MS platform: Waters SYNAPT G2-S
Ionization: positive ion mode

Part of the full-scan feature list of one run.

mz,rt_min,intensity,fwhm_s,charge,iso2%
138.990,4.00,2.2e2,16,-,-
399.161,4.05,1.2e3,21,-,-
173.983,4.05,2.4e2,28,-,-
139.006,4.13,1.6e3,16,-,-
144.992,4.13,1.2e3,173,-,-
169.086,4.13,9.7e2,31,-,-
182.058,4.13,8.2e2,31,-,-
523.254,4.13,5.3e2,40,-,-
397.146,4.19,1.1e3,40,-,-
372.147,4.19,3.7e2,33,-,-
385.151,4.19,3.3e2,40,-,-
328.118,4.27,1.3e3,20,-,-
103.054,4.27,1.1e3,20,-,-
159.117,4.33,1.3e3,23,-,-
149.096,4.33,9.3e2,25,-,-
141.070,4.33,8.6e2,16,-,-
197.132,4.33,8.0e2,23,-,-
229.156,4.33,6.7e2,31,-,-
143.086,4.33,6.4e2,59,-,-
145.064,4.33,4.8e2,92,-,-
201.126,4.33,4.2e2,51,-,-
236.170,4.33,2.8e2,61,-,-
453.172,4.33,2.5e2,31,-,-
275.127,4.39,1.7e3,15,-,-
247.133,4.39,1.6e3,20,-,-
209.115,4.39,1.5e3,20,-,-
283.153,4.39,1.4e3,20,-,-
153.128,4.39,1.1e3,20,-,-
223.132,4.39,5.6e2,48,-,-
123.081,4.39,5.0e2,36,-,-
399.157,4.39,4.5e2,40,-,-
231.139,4.39,4.3e2,36,-,-
244.095,4.39,4.2e2,36,-,-
235.096,4.39,3.5e2,31,-,-
237.148,4.39,2.2e2,56,-,-
149.133,4.46,1.4e3,13,-,-
147.117,4.46,1.2e3,16,-,-
137.061,4.46,1.1e3,16,-,-
195.138,4.46,9.8e2,13,-,-
177.128,4.46,6.5e2,21,-,-
157.101,4.46,6.0e2,35,-,-
189.129,4.46,3.6e2,36,-,-
301.160,4.46,3.4e2,36,-,-
203.142,4.46,2.8e2,44,-,-
253.142,4.52,1.2e3,25,-,-
191.070,4.52,1.2e3,23,-,-
151.922,4.52,8.7e2,132,-,-
161.059,4.52,4.9e2,21,-,-
215.106,4.52,3.4e2,31,-,-
245.120,4.52,2.1e2,28,-,-
235.132,4.60,1.6e3,33,-,-
381.115,4.60,1.5e3,16,-,-
229.122,4.60,6.9e2,36,-,-
407.132,4.60,4.1e2,16,-,-
152.063,4.60,3.4e2,44,-,-
213.922,4.60,2.6e2,95,-,-
225.109,4.60,2.1e2,24,-,-
271.206,4.66,1.7e3,25,-,-
391.133,4.66,1.6e3,24,-,-
159.957,4.66,1.2e3,200,-,-
291.120,4.66,9.4e2,40,-,-
203.105,4.66,3.6e2,20,-,-
374.117,4.66,2.5e2,20,-,-
257.154,4.74,1.3e3,23,-,-
229.086,4.74,1.2e3,24,-,-
209.939,4.74,7.9e2,92,-,-
268.096,4.74,3.8e2,28,-,-
196.912,4.74,3.1e2,64,-,-
239.088,4.74,2.8e2,47,-,-
191.143,4.79,1.7e3,16,-,-
356.242,4.79,1.1e3,12,-,-
409.182,4.79,8.8e2,23,-,-
191.939,4.79,6.7e2,31,-,-
156.043,4.79,4.8e2,120,-,-
193.133,4.79,2.9e2,41,-,-
201.093,4.79,2.0e2,24,-,-
357.841,4.79,2.0e2,47,-,-
158.003,4.79,1.8e2,33,-,-
373.147,4.85,1.3e3,23,-,-
413.141,4.85,1.1e3,24,-,-
486.232,4.85,1.0e3,28,-,-
193.129,4.85,5.1e2,20,-,-
214.916,4.85,4.8e2,56,-,-
229.139,4.85,4.7e2,31,-,-
138.990,4.85,3.6e2,47,-,-
457.204,4.93,1.1e3,13,-,-
369.151,4.93,1.1e3,16,-,-
223.169,4.93,7.6e2,20,-,-
237.934,4.93,6.1e2,95,-,-
220.112,4.93,4.1e2,135,-,-
371.203,4.93,3.6e2,28,-,-
174.128,4.93,2.7e2,24,-,-
451.185,4.93,2.5e2,31,-,-
177.959,4.93,2.3e2,24,-,-
281.134,4.93,2.3e2,47,-,-
193.929,4.93,1.6e2,21,-,-
180.102,4.99,1.4e3,16,-,-
305.186,4.99,9.3e2,44,-,-
149.096,4.99,7.8e2,20,-,-
131.951,4.99,4.6e2,76,-,-
194.928,4.99,3.8e2,36,-,-
221.151,4.99,3.2e2,24,-,-
123.118,4.99,1.4e2,36,-,-
130.967,5.06,9.4e2,92,-,-
218.928,5.06,8.4e2,97,-,-
191.941,5.06,7.9e2,64,-,-
112.956,5.06,7.6e2,100,-,-
250.899,5.06,4.4e2,47,-,-
235.169,5.06,3.6e2,41,-,-
181.085,5.06,3.3e2,47,-,-
211.108,5.06,2.8e2,23,-,-
168.101,5.06,2.5e2,21,-,-
427.154,5.06,2.3e2,16,-,-
221.119,5.06,2.0e2,47,-,-
303.162,5.06,1.8e2,28,-,-
268.910,5.12,1.1e3,92,1,-
236.938,5.12,1.0e3,39,-,-
141.959,5.12,9.7e2,197,-,-
245.894,5.12,8.5e2,47,-,-
208.943,5.12,8.1e2,39,-,-
167.917,5.12,8.0e2,72,-,-
136.932,5.12,7.3e2,56,-,-
177.054,5.12,6.6e2,21,-,-
223.906,5.12,6.5e2,56,-,-
116.976,5.12,4.8e2,48,-,-
282.222,5.12,4.5e2,47,-,-
181.933,5.12,3.5e2,163,-,-
124.956,5.12,2.9e2,115,-,-
311.084,5.12,2.6e2,28,-,-
285.881,5.12,2.1e2,21,-,-
114.972,5.20,6.3e2,84,-,-
201.887,5.20,3.3e2,72,-,-
179.917,5.20,2.9e2,103,-,-
141.067,5.20,2.6e2,24,-,-
197.911,5.20,2.2e2,36,-,-
142.967,5.26,5.9e2,88,-,-
317.135,5.26,2.2e2,28,-,-
239.058,5.31,8.0e2,31,-,-
384.146,5.31,6.6e2,20,-,-
325.161,5.31,3.3e2,31,-,-
497.140,5.39,1.3e3,16,-,-
407.128,5.39,1.3e3,12,-,-
281.116,5.39,1.1e3,16,-,-
299.128,5.39,8.3e2,20,-,-
316.211,5.39,5.7e2,31,-,-
116.951,5.39,4.7e2,64,-,-
291.121,5.39,3.2e2,20,-,-
445.109,5.39,2.9e2,24,-,-
230.890,5.39,1.7e2,47,-,-
233.115,5.45,8.3e2,24,-,-
192.949,5.45,5.3e2,92,-,-
124.087,5.45,4.0e2,44,-,-
425.142,5.53,1.3e3,33,-,-
117.935,5.53,8.7e2,183,-,-
331.207,5.53,6.0e2,20,-,-
473.198,5.53,5.9e2,31,-,-
295.168,5.53,5.6e2,23,-,-
203.068,5.58,7.1e2,36,-,-
261.131,5.58,4.7e2,43,-,-
184.885,5.58,3.1e2,79,-,-
126.972,5.66,1.1e3,208,-,-
345.187,5.66,8.6e2,28,-,-
138.056,5.66,1.7e2,39,-,-
295.153,5.72,1.6e3,20,-,-
269.136,5.72,9.1e2,20,-,-
215.125,5.72,5.7e2,40,-,-
221.117,5.78,1.2e3,28,-,-
203.107,5.78,1.2e3,65,-,-
231.100,5.78,1.1e3,33,-,-
447.127,5.78,6.7e2,32,-,-
185.115,5.78,5.5e2,44,-,-
369.151,5.86,7.1e2,28,-,-
149.060,5.86,4.7e2,32,-,-
117.960,5.86,3.1e2,59,-,-
143.086,5.92,1.7e3,45,-,-
227.143,5.92,1.6e3,28,-,-
185.133,5.92,1.4e3,57,-,-
197.132,5.92,1.3e3,33,-,-
157.101,5.92,1.3e3,57,-,-
236.168,5.92,1.2e3,45,-,-
211.148,5.92,9.2e2,74,-,-
205.085,5.92,8.2e2,20,-,-
273.167,5.92,6.4e2,32,-,-
209.117,5.92,5.8e2,32,-,-
181.101,5.92,5.7e2,28,-,-
107.049,5.92,3.7e2,41,-,-
287.125,6.00,1.8e3,32,-,-
247.094,6.00,1.7e3,20,-,-
435.162,6.00,1.7e3,33,-,-
147.044,6.00,1.6e3,20,-,-
229.123,6.00,1.3e3,37,-,-
245.117,6.00,1.2e3,20,-,-
123.081,6.00,1.0e3,24,-,-
201.128,6.00,9.9e2,62,-,-
453.171,6.00,7.2e2,24,-,-
175.076,6.00,6.6e2,29,-,-
427.157,6.05,1.0e3,21,-,-
107.086,6.13,1.7e3,57,-,-
175.112,6.13,1.7e3,65,-,-
119.086,6.13,1.5e3,74,-,-
